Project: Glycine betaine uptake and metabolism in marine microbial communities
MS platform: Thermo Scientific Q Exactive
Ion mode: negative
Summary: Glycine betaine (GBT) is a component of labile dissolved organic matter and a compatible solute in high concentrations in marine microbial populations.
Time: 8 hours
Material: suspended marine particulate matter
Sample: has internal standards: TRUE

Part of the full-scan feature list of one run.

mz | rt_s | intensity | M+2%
121.0507 | 182 | 9.0e5 | -
157.0509 | 182 | 8.5e5 | -
159.0666 | 182 | 8.0e5 | -
148.0505 | 182 | 8.0e5 | -
118.0398 | 182 | 7.5e5 | -
186.0777 | 182 | 7.5e5 | -
134.0348 | 182 | 5.5e5 | -
146.0713 | 182 | 5.0e5 | -
124.0504 | 182 | 4.3e5 | -
96.0554 | 182 | 3.8e5 | -
227.8646 | 182 | 2.2e5 | -
196.9098 | 183 | 1.6e5 | -
61.0173 | 184 | 6.7e5 | -
164.0343 | 185 | 2.7e5 | -
137.9394 | 185 | 1.3e5 | -
60.8694 | 187 | 5.1e5 | -
60.9571 | 188 | 2.5e5 | -
87.0075 | 189 | 1.4e5 | -
227.2013 | 189 | 1.4e5 | -
99.9245 | 190 | 1.2e5 | -
122.9663 | 190 | 1.0e5 | -
61.0269 | 191 | 3.2e5 | -
171.0667 | 192 | 4.8e5 | -
560.8753 | 192 | 1.6e5 | -
159.0665 | 193 | 2.4e5 | -
173.0823 | 193 | 1.6e5 | -
146.0713 | 194 | 1.1e5 | -
239.1397 | 197 | 1.4e5 | -
60.8694 | 198 | 6.0e5 | -
92.0241 | 198 | 4.7e5 | -
84.0078 | 198 | 2.4e5 | -
60.9734 | 198 | 1.7e5 | -
60.9786 | 199 | 2.4e5 | -
61.0270 | 200 | 3.0e5 | -
61.0367 | 201 | 1.4e5 | -
61.0024 | 202 | 5.5e5 | -
154.0864 | 202 | 1.5e5 | -
60.9670 | 205 | 9.5e5 | -
239.1124 | 205 | 8.9e4 | -
60.8694 | 205 | 9.3e5 | -
91.0208 | 205 | 4.3e5 | -
87.0187 | 205 | 1.3e5 | -
137.9394 | 205 | 1.3e5 | -
171.1016 | 205 | 1.0e5 | -
118.0398 | 206 | 4.1e5 | -
169.9278 | 206 | 1.1e5 | -
61.0172 | 207 | 8.3e5 | -
87.0438 | 207 | 6.7e5 | -
186.0061 | 207 | 5.0e5 | -
188.8967 | 207 | 3.2e5 | -
167.9308 | 207 | 2.3e5 | -
190.8937 | 207 | 1.9e5 | -
110.9745 | 209 | 2.2e5 | -
114.9350 | 210 | 7.0e5 | -
130.0629 | 210 | 2.5e5 | -
61.0268 | 211 | 3.0e5 | -
132.0556 | 214 | 9.5e5 | -
108.0554 | 214 | 1.6e5 | -
154.0864 | 214 | 1.4e5 | -
61.9981 | 215 | 2.1e5 | -
157.0114 | 215 | 1.2e5 | -
121.0507 | 216 | 5.7e5 | -
133.0507 | 216 | 2.4e5 | -
120.0555 | 217 | 5.1e5 | -
76.9867 | 217 | 2.5e5 | -
172.0619 | 217 | 2.4e5 | -
125.0344 | 217 | 2.0e5 | -
227.8610 | 217 | 1.7e5 | -
92.0241 | 218 | 6.7e5 | -
123.0551 | 218 | 5.0e5 | -
122.0347 | 218 | 2.7e5 | -
74.0234 | 218 | 1.7e5 | -
284.2676 | 219 | 3.4e5 | -
281.2484 | 219 | 1.1e5 | -
63.9994 | 219 | 1.6e5 | -
61.0088 | 220 | 2.0e5 | -
80.0104 | 220 | 1.8e5 | -
213.0115 | 221 | 1.4e5 | -
60.9565 | 222 | 3.0e5 | -
60.9734 | 222 | 1.8e5 | -
80.9154 | 222 | 1.2e5 | -
92.0241 | 223 | 9.2e5 | -
120.0555 | 223 | 6.0e5 | -
81.0445 | 223 | 5.8e5 | -
124.0504 | 223 | 5.4e5 | -
82.0285 | 223 | 5.3e5 | -
65.9971 | 223 | 4.2e5 | -
157.0509 | 223 | 4.1e5 | -
161.0821 | 223 | 1.8e5 | -
88.0027 | 223 | 1.2e5 | -
111.0187 | 223 | 1.2e5 | -
61.0105 | 224 | 1.6e5 | -
74.9925 | 224 | 1.1e5 | -
90.9701 | 225 | 1.4e5 | -
163.0614 | 226 | 4.1e5 | -
147.0665 | 226 | 2.9e5 | -
177.0773 | 226 | 2.1e5 | -
162.9590 | 228 | 2.0e5 | -
167.0567 | 228 | 1.3e5 | -
61.0027 | 230 | 6.0e5 | -
103.0388 | 230 | 1.5e5 | -
172.9570 | 230 | 1.2e5 | -
560.8752 | 231 | 1.8e5 | -
122.9663 | 231 | 1.3e5 | -
186.1129 | 233 | 1.1e5 | -
60.8694 | 234 | 6.9e5 | -
120.0555 | 235 | 8.4e5 | -
159.0666 | 235 | 5.6e5 | -
162.0774 | 235 | 3.8e5 | -
144.0556 | 235 | 3.0e5 | -
185.0822 | 235 | 2.5e5 | -
200.0935 | 235 | 1.9e5 | -
128.0341 | 235 | 1.0e5 | -
205.1591 | 236 | 2.3e5 | -
239.1395 | 236 | 1.3e5 | -
188.9386 | 236 | 1.3e5 | -
126.9038 | 237 | 9.3e5 | -
121.0507 | 237 | 9.0e5 | -
68.0129 | 237 | 7.4e5 | -
66.0084 | 237 | 7.2e5 | -
148.0506 | 237 | 6.5e5 | -
130.0399 | 237 | 6.4e5 | -
133.0508 | 237 | 6.4e5 | -
163.0615 | 237 | 6.1e5 | -
136.0504 | 237 | 6.0e5 | -
147.0665 | 237 | 5.9e5 | -
111.0551 | 237 | 5.3e5 | -
122.0347 | 237 | 5.3e5 | -
82.0285 | 237 | 5.2e5 | -
123.0552 | 237 | 5.1e5 | -
110.0347 | 237 | 5.1e5 | -
150.0662 | 237 | 5.1e5 | -
134.0348 | 237 | 5.0e5 | -
171.0666 | 237 | 4.9e5 | -
175.0616 | 237 | 4.9e5 | -
65.9972 | 237 | 4.8e5 | -
186.0777 | 237 | 4.8e5 | -
118.0399 | 237 | 4.5e5 | -
81.0445 | 237 | 4.4e5 | -
99.0187 | 237 | 4.2e5 | -
177.0773 | 237 | 4.1e5 | -
107.0238 | 237 | 4.0e5 | -
138.0661 | 237 | 4.0e5 | -
108.0191 | 237 | 4.0e5 | -
95.0238 | 237 | 3.9e5 | -
135.0664 | 237 | 3.6e5 | -
96.0554 | 237 | 3.2e5 | -
173.0822 | 237 | 2.9e5 | -
108.0554 | 237 | 2.8e5 | -
146.0712 | 237 | 2.3e5 | -
162.0662 | 237 | 2.3e5 | -
202.0728 | 237 | 1.9e5 | -
111.0188 | 237 | 1.6e5 | -
96.0078 | 237 | 1.2e5 | -
61.0101 | 239 | 1.5e5 | -
114.9350 | 240 | 6.5e5 | -
325.1840 | 241 | 1.7e5 | -
92.0493 | 242 | 1.6e5 | -
336.3269 | 242 | 1.2e5 | -
239.1059 | 242 | 1.1e5 | -
562.8736 | 242 | 9.4e4 | -
154.0863 | 243 | 1.5e5 | -
60.9744 | 243 | 1.3e5 | -
130.0399 | 244 | 8.4e5 | -
131.0351 | 244 | 7.5e5 | -
105.0445 | 244 | 6.6e5 | -
157.0510 | 244 | 6.5e5 | -
171.0666 | 244 | 6.1e5 | -
118.0398 | 244 | 5.7e5 | -
107.0432 | 244 | 4.9e5 | -
198.0777 | 244 | 3.0e5 | -
63.9912 | 247 | 2.1e5 | -
115.0388 | 247 | 3.3e5 | -
61.0174 | 248 | 2.8e5 | -
194.0753 | 249 | 1.4e5 | -
61.0012 | 250 | 9.3e5 | -
227.8528 | 250 | 1.8e5 | -
60.9798 | 251 | 2.9e5 | -
560.8754 | 252 | 2.3e5 | -
72.0078 | 253 | 1.7e5 | -
213.0730 | 255 | 1.6e5 | -
87.0187 | 256 | 1.2e5 | -
61.0358 | 257 | 2.9e5 | -
68.0129 | 258 | 7.5e5 | -
82.0285 | 258 | 6.2e5 | -
99.0187 | 258 | 5.0e5 | -
65.9971 | 258 | 4.3e5 | -
124.0504 | 258 | 3.1e5 | -
107.0238 | 258 | 3.0e5 | -
110.0347 | 258 | 2.9e5 | -
74.0234 | 258 | 2.2e5 | -
97.0395 | 258 | 2.1e5 | -
100.0391 | 258 | 1.8e5 | -
80.0104 | 259 | 1.6e5 | -
145.0509 | 260 | 7.4e5 | -
120.0555 | 260 | 5.1e5 | -
171.0666 | 260 | 4.7e5 | -
131.0352 | 260 | 4.0e5 | -
148.0505 | 260 | 3.3e5 | -
175.0616 | 260 | 2.1e5 | -
